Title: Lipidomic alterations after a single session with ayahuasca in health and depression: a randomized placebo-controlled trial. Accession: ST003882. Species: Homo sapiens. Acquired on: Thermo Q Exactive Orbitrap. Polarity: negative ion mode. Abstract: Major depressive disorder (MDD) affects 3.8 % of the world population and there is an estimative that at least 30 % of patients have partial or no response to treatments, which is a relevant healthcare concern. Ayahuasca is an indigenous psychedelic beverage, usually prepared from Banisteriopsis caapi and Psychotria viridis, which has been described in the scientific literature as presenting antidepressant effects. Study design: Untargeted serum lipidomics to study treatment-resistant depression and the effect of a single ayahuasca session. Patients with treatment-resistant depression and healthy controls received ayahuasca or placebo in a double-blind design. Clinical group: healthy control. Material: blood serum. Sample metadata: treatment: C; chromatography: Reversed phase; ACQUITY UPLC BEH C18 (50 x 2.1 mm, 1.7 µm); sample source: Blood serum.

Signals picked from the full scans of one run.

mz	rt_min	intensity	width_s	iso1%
127.0513	1.20	7.0e4	7	-
172.9648	1.22	8.2e4	7	-
147.0131	1.22	7.7e4	30	-
410.1618	1.22	7.0e4	16	-
213.0153	1.22	6.6e4	5	-
203.0213	1.22	6.5e4	17	-
116.0798	1.23	6.6e4	94	-
445.1865	1.24	1.6e5	5	-
227.0648	1.24	1.0e5	10	-
172.9499	1.24	8.5e4	4	-
189.0128	1.24	7.5e4	12	-
456.8427	1.24	6.4e4	24	-
234.9757	1.25	1.4e5	55	-
217.1080	1.25	9.5e4	7	-
470.8276	1.25	6.5e4	11	-
719.3436	1.27	2.9e5	5	51
722.3181	1.27	1.9e5	5	50
155.1076	1.27	8.7e4	88	-
695.2986	1.27	7.4e4	6	-
758.0468	1.28	1.2e5	5	-
270.9261	1.29	7.4e4	63	-
227.0924	1.29	7.3e4	8	-
125.9000	1.30	1.2e5	20	-
172.9498	1.30	8.0e4	4	-
357.9744	1.30	7.8e4	37	-
209.0670	1.30	7.3e4	15	-
128.0353	1.30	6.8e4	24	-
213.1132	1.30	6.5e4	9	-
127.0400	1.32	9.1e4	7	-
202.0260	1.32	7.1e4	6	-
519.2398	1.32	7.0e4	10	-
223.0285	1.33	7.7e4	12	-
467.3115	1.36	1.5e5	6	-
146.9705	1.36	9.9e4	13	-
203.0284	1.36	6.5e4	13	-
430.8606	1.38	1.4e5	14	-
761.3535	1.38	8.7e4	4	-
111.0199	1.38	8.2e4	27	-
402.9998	1.39	1.2e5	13	-
434.8861	1.39	9.3e4	9	-
183.0046	1.39	7.3e4	118	-
147.0132	1.39	7.0e4	14	-
238.9939	1.40	2.2e5	10	-
144.0276	1.40	2.0e5	20	-
141.0113	1.41	3.7e5	16	-
162.9398	1.41	1.4e5	10	-
146.9596	1.41	1.3e5	9	-
172.9498	1.41	8.1e4	19	-
500.9155	1.41	6.9e4	12	-
434.9408	1.41	6.6e4	7	-
320.9968	1.43	2.9e5	13	-
412.9046	1.43	1.9e5	16	-
330.9015	1.43	1.8e5	25	-
408.8787	1.43	1.0e5	22	-
270.9350	1.44	1.8e5	15	-
533.2756	1.44	1.5e5	4	-
142.9750	1.44	1.2e5	19	-
352.9378	1.44	1.2e5	16	-
137.0245	1.44	8.2e4	90	-
339.2901	1.45	6.5e4	7	-
572.8294	1.46	6.4e4	10	-
113.0608	1.49	8.4e4	47	-
122.0248	1.49	6.7e4	21	-
172.9656	1.50	9.8e4	12	-
364.9281	1.50	8.4e4	29	-
274.8792	1.51	7.7e4	7	-
175.9540	1.53	6.9e4	16	-
230.9165	1.53	6.6e4	18	-
469.1396	1.54	2.0e5	4	-
140.9733	1.54	1.5e5	7	-
499.1710	1.54	8.4e4	4	-
225.1858	1.55	7.7e4	10	-
293.1245	1.56	2.0e5	4	-
270.8985	1.56	8.3e4	26	-
146.9596	1.57	1.3e5	13	-
172.9500	1.57	8.4e4	20	-
374.9196	1.60	7.9e4	26	-
456.8427	1.60	7.3e4	10	-
257.0518	1.61	6.4e4	7	-
227.0355	1.62	6.4e4	7	-
139.0070	1.64	9.3e4	4	-
519.2396	1.65	7.8e4	19	-
334.9382	1.65	7.1e4	41	-
301.1655	1.66	6.6e4	16	-
534.8200	1.67	9.4e4	105	-
144.0276	1.69	1.5e5	11	-
146.9718	1.69	1.3e5	18	-
125.9000	1.69	1.1e5	14	-
376.9435	1.69	7.1e4	18	-
365.8884	1.70	8.1e4	50	-
251.1481	1.70	7.1e4	33	-
519.2797	1.70	6.4e4	23	-
378.0582	1.71	6.8e4	13	-
130.9921	1.72	9.0e4	26	-
469.8850	1.74	1.7e5	19	-
218.9633	1.74	9.0e4	13	-
470.8276	1.74	7.4e4	24	-
374.9485	1.74	6.5e4	27	-
348.8756	1.75	1.3e5	18	-
255.1238	1.75	6.6e4	19	-
141.0114	1.76	3.3e5	19	-
141.0629	1.76	1.1e5	4	-
168.0300	1.76	9.6e4	23	-
329.1604	1.76	6.8e4	47	-
289.9084	1.77	9.4e4	27	-
214.9684	1.77	8.7e4	67	-
167.0712	1.77	6.8e4	30	-
141.0116	1.78	2.5e5	6	-
393.9040	1.78	1.4e5	25	-
561.3065	1.78	7.3e4	6	-
516.8090	1.78	6.8e4	9	-
357.9744	1.78	6.8e4	8	-
334.8964	1.80	2.1e5	27	-
172.9655	1.80	9.4e4	18	-
237.9500	1.80	8.5e4	36	-
448.8457	1.80	7.4e4	16	-
172.1060	1.80	6.6e4	138	-
307.9929	1.81	1.9e5	66	-
433.2355	1.81	7.1e4	6	-
364.8889	1.82	3.9e5	49	-
442.8663	1.82	1.1e5	15	-
572.8048	1.82	1.1e5	12	-
412.8736	1.82	8.2e4	28	-
406.9358	1.82	8.0e4	18	-
346.8784	1.83	2.3e5	30	31
336.8934	1.83	8.2e4	26	-
442.2652	1.83	7.9e4	23	-
547.8620	1.83	7.9e4	15	-
494.8277	1.83	7.8e4	49	-
451.8748	1.83	7.5e4	19	-
436.8579	1.83	7.3e4	51	-
274.8791	1.83	7.3e4	7	-
373.8973	1.85	1.7e5	23	-
546.2588	1.85	1.5e5	46	-
140.9986	1.85	1.1e5	10	-
387.2023	1.85	7.1e4	77	-
290.9057	1.85	6.4e4	22	-
259.1186	1.86	7.1e4	32	-
456.8430	1.86	6.9e4	36	-
141.0108	1.87	4.3e5	8	-
244.0437	1.88	7.9e4	8	-
176.9835	1.88	6.5e4	23	-
197.9631	1.90	3.6e5	8	-
144.0275	1.90	2.5e5	4	-
174.0019	1.90	1.4e5	4	-
146.9722	1.90	1.4e5	8	-
556.8566	1.90	1.4e5	9	-
301.2172	1.90	1.3e5	4	-
364.9509	1.90	8.9e4	6	-
147.9701	1.90	8.4e4	30	-
518.8720	1.90	7.6e4	4	-
551.0319	1.91	4.0e5	4	-
440.9490	1.91	4.0e5	5	-
373.0103	1.91	4.0e5	5	-
418.9669	1.91	3.9e5	6	-
209.0042	1.91	3.8e5	6	-
320.9969	1.91	3.7e5	5	-
478.9336	1.91	3.3e5	7	-
500.9159	1.91	3.0e5	5	18
402.9999	1.91	3.0e5	5	-
345.0153	1.91	2.5e5	5	-
127.9964	1.91	2.0e5	7	-
463.0120	1.91	2.0e5	6	-
455.0134	1.91	1.7e5	4	-
146.9597	1.91	1.6e5	33	-
280.9789	1.91	1.5e5	4	-
427.0183	1.91	1.4e5	4	-
582.9187	1.91	1.2e5	4	-
474.9079	1.91	1.1e5	10	-
198.9755	1.91	1.0e5	4	-
327.0002	1.91	9.8e4	10	-
366.9929	1.91	8.6e4	7	-
337.2361	1.91	8.6e4	10	-
578.8371	1.91	8.2e4	5	-
444.9850	1.91	7.4e4	4	-
393.1710	1.91	6.8e4	17	-
200.9451	1.92	3.7e5	10	-
263.0126	1.92	2.3e5	5	-
118.9695	1.92	2.3e5	8	-
496.8896	1.92	2.3e5	7	-
282.9480	1.92	2.3e5	5	-
181.0093	1.92	2.2e5	7	-
255.9600	1.92	2.1e5	15	22
522.9518	1.92	1.8e5	4	-
485.0032	1.92	1.7e5	2	-
500.9700	1.92	1.6e5	4	-
362.9816	1.92	1.6e5	4	-
578.8923	1.92	1.3e5	5	-
277.9426	1.92	9.1e4	4	-
371.1699	1.92	7.2e4	42	-
256.9578	1.93	1.8e5	40	-
467.3120	1.93	1.5e5	10	-
382.0122	1.93	7.8e4	9	-
155.0329	1.93	6.8e4	7	-
148.9700	1.94	2.7e5	277	-
616.8228	1.94	7.9e4	15	-
122.0247	1.94	6.5e4	59	-
475.8533	1.96	8.5e4	5	-
416.8840	1.96	8.0e4	10	-
230.0280	1.97	1.9e5	10	-
